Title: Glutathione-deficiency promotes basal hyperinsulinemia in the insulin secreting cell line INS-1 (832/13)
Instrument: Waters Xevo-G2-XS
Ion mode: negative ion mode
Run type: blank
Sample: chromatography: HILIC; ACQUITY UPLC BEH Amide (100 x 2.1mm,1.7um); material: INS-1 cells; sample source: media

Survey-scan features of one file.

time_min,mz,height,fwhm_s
0.69,316.082,7.1e3,2
0.69,420.219,6.3e3,1
0.69,546.245,6.2e3,2
0.69,603.496,5.5e3,2
0.69,169.123,5.2e3,3
0.69,135.970,5.0e3,7
0.69,367.285,4.4e3,2
0.69,641.464,3.6e3,4
0.69,603.243,3.4e3,1
0.70,369.302,2.8e4,2
0.70,343.160,2.0e4,2
0.70,383.315,1.9e4,3
0.70,197.153,1.7e4,2
0.70,449.360,1.5e4,2
0.70,127.003,9.6e3,2
0.70,476.223,6.8e3,2
0.70,122.974,6.7e3,2
0.70,146.023,4.1e3,3
0.70,547.250,4.0e3,2
0.70,178.840,3.2e3,8
0.71,399.310,3.1e4,2
0.71,241.996,2.5e4,2
0.71,355.284,1.8e4,2
0.71,195.138,1.7e4,1
0.71,149.009,1.5e4,1
0.71,234.562,1.5e4,2
0.71,387.198,1.5e4,2
0.71,597.402,1.2e4,2
0.71,154.014,1.1e4,1
0.71,527.394,1.0e4,2
0.71,345.151,1.0e4,3
0.71,495.278,7.5e3,2
0.71,385.179,7.4e3,3
0.71,470.234,4.2e3,3
0.71,456.223,3.3e3,3
0.71,515.303,4.2e4,2
0.71,143.900,3.7e4,1
0.71,417.238,3.6e4,2
0.71,331.133,2.8e4,2
0.71,296.231,2.1e4,2
